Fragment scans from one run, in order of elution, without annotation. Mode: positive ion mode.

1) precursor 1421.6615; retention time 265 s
98.985[18]
196.960[100]
294.936[77]
296.944[7]
392.917[69]
394.912[8]
445.822[4]
490.890[47]
528.875[4]
534.848[5]
588.869[47]
590.887[5]
681.618[4]
686.850[40]
784.823[34]
784.891[7]
786.820[6]
882.803[23]
980.767[7]
980.838[5]
1078.732[8]
1176.734[6]

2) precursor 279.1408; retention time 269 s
95.050[7]
99.030[3]
101.058[13]
112.933[3]
113.003[3]
113.059[100]
114.062[5]
121.065[2]
131.070[27]
132.060[2]
132.079[3]
144.070[2]
149.078[10]
163.113[3]
166.052[4]
197.072[3]
200.050[2]
219.174[2]
247.104[3]

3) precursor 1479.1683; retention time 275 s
98.982[13]
196.960[77]
213.976[7]
294.938[100]
296.949[10]
311.962[9]
392.916[35]
401.722[7]
414.894[11]
490.907[15]
496.681[8]
504.671[8]
507.916[13]
588.872[11]
596.855[10]
605.898[12]
686.831[16]
708.850[11]
732.035[9]
801.828[7]
980.773[13]
1193.767[7]

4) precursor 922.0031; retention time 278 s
98.985[5]
138.934[4]
234.923[14]
270.931[6]
323.128[5]
330.694[8]
332.890[6]
350.889[16]
361.260[6]
416.853[9]
429.691[5]
430.204[8]
430.863[48]
433.955[8]
435.226[5]
448.871[6]
483.234[7]
483.725[4]
528.851[6]
531.936[10]
910.546[4]
922.002[100]

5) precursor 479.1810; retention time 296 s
98.984[7]
102.929[8]
109.023[6]
126.054[12]
138.055[13]
152.040[4]
155.084[7]
168.066[12]
171.076[5]
185.093[100]
186.091[13]
186.119[5]
198.073[4]
200.986[7]
263.084[5]
267.133[8]
274.173[4]
276.108[4]
281.081[5]
323.114[6]
432.108[7]
474.249[4]

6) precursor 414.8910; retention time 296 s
120.964[100]
138.976[8]
141.101[10]
149.057[9]
155.081[18]
171.073[9]
211.138[7]
218.943[16]
220.911[7]
226.124[10]
228.083[5]
244.126[31]
245.117[19]
246.113[6]
254.945[6]
268.125[9]
301.151[8]
318.862[6]
318.887[9]
334.918[7]
336.910[13]
369.210[6]

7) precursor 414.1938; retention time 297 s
120.965[100]
127.089[9]
128.080[12]
141.104[9]
143.078[13]
155.080[22]
169.098[9]
169.127[7]
171.078[35]
204.094[13]
214.130[8]
240.132[8]
244.129[56]
256.938[20]
268.129[34]
298.099[20]
301.153[33]
311.171[11]
318.903[18]
339.176[9]
340.175[9]
414.194[15]

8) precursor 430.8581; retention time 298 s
110.085[6]
133.055[6]
136.931[18]
148.062[5]
154.941[14]
159.075[6]
172.950[10]
183.121[5]
186.091[5]
187.106[11]
190.961[39]
203.063[8]
216.897[10]
218.093[6]
234.908[32]
244.132[5]
252.919[42]
269.148[5]
270.926[100]
288.940[25]
350.132[5]
368.877[5]

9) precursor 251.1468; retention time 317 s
110.070[100]
111.071[11]
121.040[9]
136.074[5]
138.065[5]
153.030[4]
164.143[5]
165.049[4]
166.064[25]
167.120[5]
178.134[47]
187.080[5]
190.139[9]
191.128[5]
194.125[13]
195.113[10]
205.156[6]
223.152[29]
224.154[5]
230.996[6]
234.121[6]
246.172[4]

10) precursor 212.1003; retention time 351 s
125.070[100]
126.073[16]
128.053[4]
134.065[4]
143.060[5]
153.069[11]
154.086[5]
157.068[8]
160.990[5]
161.081[5]
162.079[6]
166.944[9]
168.056[10]
184.955[12]
185.106[9]
186.072[11]
187.059[5]
187.092[4]
195.075[21]
196.075[4]
202.969[10]
212.101[5]

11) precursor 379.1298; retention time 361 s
102.055[34]
112.081[7]
118.089[6]
125.030[6]
126.062[6]
130.048[100]
131.053[8]
143.115[11]
144.064[14]
148.059[41]
152.073[11]
153.025[7]
170.054[6]
172.063[29]
172.951[7]
178.094[7]
190.069[45]
191.065[6]
205.062[6]
214.101[12]
341.172[32]
342.172[9]

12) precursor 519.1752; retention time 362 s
129.107[9]
159.092[7]
171.109[6]
189.085[8]
204.084[7]
208.059[44]
226.064[15]
244.079[38]
262.980[8]
286.098[8]
298.038[7]
298.090[89]
306.971[7]
349.677[8]
408.201[7]
408.408[7]
418.130[10]
429.150[8]
430.143[8]
447.163[33]
482.705[8]
519.180[100]

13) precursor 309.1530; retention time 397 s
127.086[10]
128.092[2]
155.081[100]
156.085[13]

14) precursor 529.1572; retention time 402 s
104.055[18]
105.054[6]
133.028[10]
145.066[5]
150.057[59]
152.054[9]
154.049[9]
157.096[6]
171.076[64]
172.082[6]
173.076[5]
183.153[12]
200.052[9]
217.076[9]
219.078[38]
220.084[13]
221.084[8]
265.087[100]
266.089[22]
267.090[12]
273.005[6]
360.142[7]

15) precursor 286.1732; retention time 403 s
112.007[6]
125.075[6]
135.010[10]
141.026[6]
142.087[8]
155.080[24]
156.026[15]
167.080[6]
183.149[100]
184.152[12]
185.912[6]
189.122[12]
193.096[9]
208.007[6]
241.077[5]
266.980[7]
267.032[5]
269.120[5]
286.176[9]

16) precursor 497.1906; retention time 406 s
96.047[11]
102.055[9]
104.051[17]
126.055[74]
137.066[8]
138.055[100]
139.076[9]
144.063[40]
150.057[35]
168.067[20]
171.073[24]
186.079[21]
204.083[9]
219.081[40]
220.087[10]
265.084[59]
266.087[23]
267.089[8]
276.109[24]
287.069[20]
321.054[9]
371.203[10]

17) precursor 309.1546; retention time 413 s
98.060[9]
102.052[4]
119.053[4]
123.080[5]
127.089[14]
131.950[4]
136.075[16]
148.054[5]
155.081[100]
156.083[8]
165.048[6]
182.088[4]
185.094[5]
191.130[4]
194.017[4]
212.935[5]
216.893[5]
220.877[4]
224.826[3]
225.093[5]
248.052[4]
258.148[4]

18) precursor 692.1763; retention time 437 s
120.079[14]
120.101[3]
131.051[3]
166.085[100]
167.088[14]
236.994[2]
261.860[2]
311.137[2]
328.198[3]
346.163[2]
363.994[2]
391.117[2]
404.001[3]
412.914[2]
423.213[2]
428.048[2]
472.226[2]
539.993[3]
545.293[2]
561.270[3]
622.029[29]
623.034[4]

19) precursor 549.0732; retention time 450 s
132.102[6]
148.081[6]
164.925[10]
183.147[7]
188.067[100]
189.074[10]
198.089[6]
205.053[7]
270.151[6]
316.137[5]
351.141[8]
359.144[11]
366.194[6]
376.656[9]
412.151[6]
494.006[9]
497.234[6]

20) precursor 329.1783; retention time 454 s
103.057[7]
120.082[100]
120.130[6]
127.051[9]
127.087[23]
130.049[8]
139.091[7]
142.087[8]
147.076[6]
148.122[8]
155.083[34]
156.085[12]
166.084[24]
168.122[8]
169.132[11]
186.118[7]
199.108[7]
229.049[8]
230.127[6]
237.189[7]
291.819[7]
294.042[7]

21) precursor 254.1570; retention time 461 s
98.070[6]
124.121[5]
125.073[5]
129.108[5]
139.092[9]
152.108[10]
153.105[5]
162.056[5]
167.121[18]
168.105[5]
169.128[15]
176.075[5]
185.104[5]
194.141[5]
195.111[100]
195.178[6]
196.113[18]
197.127[41]
205.093[5]
221.124[5]
222.952[8]
254.160[13]

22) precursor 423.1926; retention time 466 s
96.045[13]
152.051[11]
164.104[21]
165.106[11]
173.058[8]
194.117[8]
196.138[16]
202.086[11]
207.110[7]
212.128[18]
217.082[7]
226.071[15]
226.121[7]
228.084[7]
230.140[19]
233.131[7]
235.108[8]
256.134[8]
339.156[100]
340.156[11]
341.158[7]
387.173[20]

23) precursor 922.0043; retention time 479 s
139.001[6]
171.075[8]
175.992[5]
243.123[11]
370.052[5]
382.843[6]
451.004[5]
480.910[7]
549.179[5]
568.906[5]
598.134[7]
639.135[6]
655.911[5]
672.058[5]
678.074[5]
742.903[5]
747.900[7]
922.011[100]

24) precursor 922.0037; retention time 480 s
136.057[7]
193.027[6]
243.142[14]
252.971[7]
263.893[6]
360.085[6]
428.894[5]
445.079[6]
506.828[6]
533.291[7]
565.121[9]
567.960[5]
630.101[6]
634.103[6]
710.081[6]
743.811[6]
822.383[9]
903.329[7]
922.012[100]

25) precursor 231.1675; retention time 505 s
100.077[8]
103.054[8]
107.058[7]
116.070[95]
117.075[18]
120.083[7]
129.069[6]
129.102[8]
130.063[15]
137.106[70]
138.109[19]
158.088[8]
168.135[8]
175.112[10]
183.112[100]
184.117[10]
186.124[7]
187.144[6]
210.071[7]
212.116[7]
214.144[13]
229.117[15]

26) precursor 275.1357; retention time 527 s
106.074[9]
109.026[15]
114.049[9]
117.069[9]
120.080[96]
121.085[11]
130.065[27]
132.081[100]
142.078[10]
146.056[13]
150.090[13]
151.000[16]
158.010[9]
159.087[9]
178.081[20]
180.004[9]
186.093[38]
211.092[9]
211.141[10]
216.096[14]
231.116[48]
275.138[41]

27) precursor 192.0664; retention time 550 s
98.060[100]
99.033[8]
99.064[8]
104.052[49]
105.059[7]
107.046[9]
107.063[18]
117.072[9]
122.085[12]
123.092[41]
132.044[8]
133.031[87]
134.059[9]
134.084[7]
135.043[12]
138.931[7]
144.066[53]
145.052[9]
149.106[67]
150.057[10]
151.081[7]
169.039[22]

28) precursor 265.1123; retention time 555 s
97.046[32]
103.052[36]
107.054[38]
121.069[29]
123.088[38]
134.060[36]
135.054[30]
135.088[32]
146.060[100]
148.042[37]
148.088[35]
154.044[33]
158.064[55]
174.118[31]
187.050[29]
194.058[50]
209.143[29]
235.100[30]
236.184[30]
239.107[33]
247.134[31]
249.144[49]

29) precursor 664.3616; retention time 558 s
147.075[12]
169.133[11]
184.108[3]
197.125[3]
211.147[4]
212.100[6]
227.104[4]
229.156[18]
230.155[4]
239.140[3]
244.128[100]
245.133[12]
309.153[3]
311.173[3]
322.173[7]
326.203[7]
327.214[5]
343.196[3]
393.245[8]
423.226[3]
440.249[10]
622.019[5]

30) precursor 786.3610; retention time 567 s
183.146[4]
185.090[4]
213.087[70]
214.088[9]
229.154[100]
230.155[11]
238.117[4]
247.107[8]
254.086[3]
284.124[26]
285.127[4]
300.192[3]
351.147[3]
372.154[5]
455.088[3]
487.182[29]
488.186[6]
494.261[3]
512.268[17]
513.271[5]
530.222[5]
558.219[15]

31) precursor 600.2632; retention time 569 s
102.055[37]
150.057[12]
181.096[54]
183.147[8]
197.128[74]
198.129[11]
209.092[82]
210.093[8]
215.141[49]
229.156[37]
243.139[11]
247.100[8]
263.141[9]
279.134[22]
310.138[15]
313.115[11]
338.135[100]
339.136[21]
405.212[8]
423.223[37]
424.218[8]
451.212[10]

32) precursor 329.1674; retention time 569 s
116.070[14]
138.052[11]
140.067[10]
144.085[9]
145.100[9]
152.069[12]
156.102[9]
165.042[9]
169.096[27]
170.081[55]
171.087[10]
176.065[9]
180.066[12]
185.132[10]
197.095[19]
198.076[100]
209.073[14]
224.101[9]
236.174[10]
265.154[9]
266.118[16]
281.155[10]

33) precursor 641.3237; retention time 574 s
120.080[45]
181.097[9]
183.148[100]
184.151[13]
189.122[11]
209.093[13]
211.144[25]
217.132[17]
229.153[34]
245.129[15]
266.113[14]
286.176[59]
287.178[9]
328.168[10]
330.215[27]
356.157[9]
425.218[14]
433.244[12]
453.213[12]
538.299[17]
539.305[8]
566.302[7]

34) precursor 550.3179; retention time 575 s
116.069[6]
120.078[7]
126.058[7]
136.080[10]
183.148[48]
184.152[11]
197.126[21]
211.143[23]
225.124[10]
229.154[80]
231.060[7]
239.136[13]
277.069[14]
279.137[9]
287.102[8]
294.185[7]
295.162[20]
322.177[37]
323.179[13]
326.207[100]
327.209[12]
435.260[7]

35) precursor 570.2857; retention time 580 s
98.058[3]
126.056[13]
136.061[7]
183.112[5]
183.147[2]
195.111[6]
211.107[5]
225.116[4]
229.150[3]
247.112[2]
263.138[100]
264.142[20]
295.160[2]
308.160[8]
360.192[94]
361.198[15]

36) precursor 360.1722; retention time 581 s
130.050[100]
131.055[6]
138.092[7]
140.036[3]
152.093[4]
156.104[3]
172.058[11]
183.113[6]
184.075[3]
184.096[5]
197.128[6]
200.131[3]
211.103[10]
212.057[4]
222.084[4]
243.136[21]
244.138[6]
251.079[4]
255.135[4]
268.080[3]
271.129[3]
343.205[4]

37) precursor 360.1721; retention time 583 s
98.067[3]
115.080[3]
130.049[100]
138.090[4]
147.118[4]
155.118[4]
156.063[5]
156.103[5]
166.084[3]
170.117[5]
172.058[10]
183.109[11]
184.098[4]
189.124[4]
197.132[4]
201.128[6]
211.101[5]
225.123[9]
229.113[3]
232.074[3]
243.133[24]
261.164[3]

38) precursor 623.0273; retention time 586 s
267.943[4]
269.935[4]
287.944[4]
289.943[7]
290.921[4]
311.949[4]
331.955[10]
351.958[6]
353.956[5]
373.964[4]
393.970[19]
413.976[12]
415.973[14]
455.986[21]
457.984[5]
475.994[21]
477.990[32]
478.982[4]
540.006[90]
541.007[12]
558.018[32]
623.032[100]

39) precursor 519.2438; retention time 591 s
102.054[56]
104.051[11]
130.048[7]
159.056[10]
160.041[19]
162.037[7]
166.050[12]
185.159[7]
194.053[7]
195.076[8]
215.146[6]
231.171[14]
233.094[6]
241.085[18]
243.078[9]
261.094[22]
263.093[7]
271.077[34]
289.086[100]
313.113[39]
370.197[10]
374.171[9]

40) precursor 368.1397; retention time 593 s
120.080[10]
136.060[10]
136.077[15]
137.049[8]
163.087[9]
165.065[8]
193.058[24]
194.045[35]
197.089[20]
198.093[13]
212.053[12]
237.062[10]
251.096[13]
263.103[24]
265.105[12]
280.131[17]
281.110[8]
293.112[13]
308.120[18]
311.123[10]
327.126[9]
368.141[100]

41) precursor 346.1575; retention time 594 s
101.026[6]
109.064[6]
123.113[5]
130.050[100]
136.062[15]
137.111[6]
138.095[11]
152.057[6]
155.079[4]
172.066[8]
183.118[8]
188.074[5]
192.114[4]
196.035[6]
196.088[6]
198.057[5]
211.112[8]
215.135[5]
234.059[5]
243.139[10]
244.142[5]
281.077[5]

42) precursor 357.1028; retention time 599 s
113.074[6]
117.110[7]
196.136[8]
197.070[6]
209.186[7]
221.078[7]
222.069[6]
239.083[41]
240.093[9]
261.064[11]
262.061[10]
265.092[16]
275.089[8]
279.075[16]
283.109[8]
293.095[17]
295.113[7]
311.103[18]
321.086[100]
322.087[28]
339.098[58]
340.109[8]

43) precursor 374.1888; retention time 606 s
95.087[6]
120.075[10]
130.048[100]
131.054[10]
136.072[7]
150.123[6]
151.123[6]
152.107[9]
169.138[8]
170.056[9]
172.062[16]
173.064[6]
190.048[6]
197.130[20]
226.177[11]
246.076[7]
253.086[7]
257.148[16]
285.126[10]
285.196[6]
304.145[6]
312.132[7]

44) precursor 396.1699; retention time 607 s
112.076[16]
112.115[16]
120.079[18]
123.043[11]
126.096[17]
154.123[31]
169.059[11]
193.061[28]
194.042[39]
212.049[41]
225.117[18]
283.082[11]
291.136[13]
293.110[25]
307.177[12]
308.162[13]
309.142[25]
311.127[14]
325.140[78]
336.153[15]
380.138[12]
396.171[100]

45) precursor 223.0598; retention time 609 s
112.078[22]
136.093[18]
147.083[15]
150.093[20]
155.074[14]
162.931[13]
163.090[15]
169.033[26]
178.032[18]
181.133[31]
184.083[15]
190.963[16]
191.001[100]
192.000[19]
194.106[19]
198.961[16]
203.149[14]
207.035[84]
209.008[85]
210.016[14]
215.008[16]
215.031[25]

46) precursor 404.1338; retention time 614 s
130.095[8]
136.061[100]
136.127[7]
138.055[8]
150.065[13]
164.994[7]
173.130[6]
174.964[5]
185.050[5]
193.153[7]
194.997[7]
217.983[5]
239.057[6]
241.032[5]
244.121[5]
254.100[6]
261.074[9]
276.273[5]
338.130[5]
362.165[10]
369.281[5]
402.113[5]

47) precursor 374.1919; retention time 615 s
99.095[7]
124.115[6]
128.068[12]
130.048[100]
131.052[16]
138.089[7]
147.073[8]
152.110[7]
172.058[8]
180.018[6]
181.093[6]
185.086[10]
194.040[7]
197.130[7]
226.177[13]
239.150[6]
240.188[8]
256.076[6]
257.150[17]
260.052[7]
303.090[7]
356.180[8]

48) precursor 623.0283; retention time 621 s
289.940[7]
290.928[6]
291.940[4]
331.950[16]
349.958[4]
351.959[9]
353.957[5]
391.976[4]
393.969[19]
395.955[5]
413.974[15]
415.974[13]
416.962[5]
455.985[17]
457.981[5]
475.990[17]
477.988[40]
478.982[4]
540.007[100]
541.008[11]
558.019[30]
623.032[92]

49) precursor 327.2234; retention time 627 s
96.085[8]
97.066[12]
107.083[6]
126.130[14]
130.084[7]
131.084[8]
133.062[6]
136.060[100]
137.045[7]
150.126[8]
154.125[9]
157.095[8]
168.134[57]
174.994[7]
186.219[14]
189.093[7]
239.032[7]
285.226[7]
310.307[20]
310.342[6]
325.355[8]
327.221[10]

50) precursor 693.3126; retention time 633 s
138.057[58]
144.066[20]
168.063[37]
186.075[33]
195.111[12]
201.123[8]
215.139[100]
216.142[13]
276.109[62]
277.158[10]
293.146[34]
298.183[12]
323.158[26]
330.060[9]
340.188[14]
364.187[56]
365.199[10]
382.203[40]
400.208[12]
549.486[39]
550.491[42]
551.500[19]

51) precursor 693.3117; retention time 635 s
138.056[62]
140.070[10]
168.062[41]
186.077[32]
195.117[10]
215.138[100]
216.142[14]
276.107[58]
293.153[32]
294.125[10]
298.171[13]
322.174[15]
323.158[30]
340.186[27]
364.187[45]
365.190[13]
382.193[20]
383.210[13]
396.173[10]
549.489[48]
550.494[17]
551.503[12]

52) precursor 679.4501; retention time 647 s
111.080[10]
136.064[15]
139.081[10]
171.073[11]
184.061[10]
221.150[8]
315.131[13]
316.135[12]
323.009[8]
335.202[10]
360.176[9]
417.113[9]
437.191[12]
463.237[8]
536.467[11]
537.483[41]
538.492[21]
591.277[13]
597.247[9]
677.295[10]
677.437[10]
679.456[100]

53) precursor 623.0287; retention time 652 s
269.938[5]
274.934[5]
287.945[5]
289.945[7]
290.926[5]
331.954[12]
333.951[5]
351.959[10]
353.957[5]
373.965[6]
393.969[25]
413.976[17]
415.970[13]
416.961[4]
455.985[22]
457.988[8]
475.995[25]
477.990[39]
540.006[94]
541.010[13]
558.014[33]
623.031[100]

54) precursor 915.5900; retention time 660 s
137.131[58]
145.015[52]
209.116[52]
283.117[53]
299.257[87]
322.139[67]
326.059[100]
327.287[42]
330.061[57]
345.074[56]
366.084[69]
422.117[42]
458.168[44]
459.220[48]
500.011[48]
551.502[64]
552.507[46]
553.507[62]
556.237[47]
583.257[44]
608.133[48]
674.380[54]

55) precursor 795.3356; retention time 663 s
134.997[7]
162.050[8]
229.110[8]
230.081[7]
257.114[7]
263.025[13]
298.152[7]
341.123[8]
346.084[7]
364.936[7]
367.080[7]
380.143[7]
391.170[7]
394.971[7]
433.196[7]
452.049[8]
466.131[9]
480.192[7]
505.239[7]
703.337[7]
749.329[9]
795.342[100]

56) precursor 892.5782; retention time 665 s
135.115[8]
149.132[11]
188.090[12]
188.173[6]
220.030[12]
265.259[8]
276.068[7]
286.066[11]
300.271[6]
304.073[6]
311.117[7]
324.055[6]
419.144[7]
580.217[6]
589.513[100]
590.527[58]
591.522[16]
593.505[10]
634.227[6]
658.262[6]
808.548[10]
892.588[9]

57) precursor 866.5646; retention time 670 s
151.157[4]
178.025[4]
188.098[10]
191.006[5]
229.122[5]
242.104[4]
260.125[6]
304.090[6]
465.272[5]
475.156[5]
478.380[5]
480.240[4]
534.229[6]
563.242[6]
563.504[100]
564.509[34]
565.503[14]
567.504[6]
617.159[5]
639.195[5]
782.519[7]
782.565[6]

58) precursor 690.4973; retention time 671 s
109.099[7]
121.098[3]
149.130[6]
168.065[3]
186.080[3]
209.121[3]
215.144[7]
216.065[4]
237.218[15]
239.242[5]
276.106[4]
282.276[3]
293.152[3]
308.292[3]
364.182[4]
380.220[4]
415.196[3]
548.465[3]
549.489[100]
550.485[29]
551.498[25]
552.521[3]

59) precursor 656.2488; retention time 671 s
110.104[7]
189.125[7]
200.033[6]
232.035[7]
249.181[7]
253.155[11]
255.053[6]
256.063[12]
290.105[6]
291.084[7]
294.148[6]
311.066[7]
332.108[7]
337.240[8]
393.234[7]
395.080[6]
442.144[8]
495.223[25]
496.226[7]
608.369[7]
653.267[9]
656.258[100]

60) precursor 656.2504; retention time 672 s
149.028[27]
231.039[32]
233.191[28]
273.144[23]
291.088[25]
293.056[23]
319.224[24]
321.241[42]
335.247[26]
337.226[31]
368.191[33]
377.088[24]
396.160[30]
415.126[26]
422.151[25]
423.152[24]
424.154[57]
495.227[100]
523.222[30]
524.225[25]
541.239[33]
563.283[28]

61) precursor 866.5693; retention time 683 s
95.085[3]
109.108[5]
153.081[4]
220.035[14]
239.237[7]
250.043[4]
286.062[4]
319.088[3]
331.072[3]
356.099[3]
511.233[4]
549.477[4]
554.304[3]
563.502[100]
564.508[32]
565.516[7]
577.244[3]
588.585[3]
782.537[4]
783.534[4]
830.576[4]
852.581[3]

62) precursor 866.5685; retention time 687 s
164.009[5]
181.171[3]
188.094[5]
211.085[3]
220.036[5]
239.235[10]
250.043[4]
268.048[3]
286.065[7]
304.078[6]
351.372[4]
402.200[3]
492.189[3]
532.301[4]
563.502[100]
564.501[47]
565.506[14]
566.497[5]
567.497[4]
578.536[3]
604.536[3]
782.529[7]

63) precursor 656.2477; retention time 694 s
102.056[24]
136.076[20]
174.979[23]
191.104[23]
207.121[20]
211.086[25]
257.075[19]
275.113[20]
283.064[26]
283.088[20]
311.066[100]
341.266[23]
368.157[21]
396.156[31]
423.158[23]
424.153[29]
426.145[20]
495.220[68]
523.221[70]
541.231[34]
653.272[44]
653.315[28]

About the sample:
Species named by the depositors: Colostethus panamansis
Instrument: maXis
Extract: ethyl acetate
Setting: ventral skin
Medium: R2A broth
Title: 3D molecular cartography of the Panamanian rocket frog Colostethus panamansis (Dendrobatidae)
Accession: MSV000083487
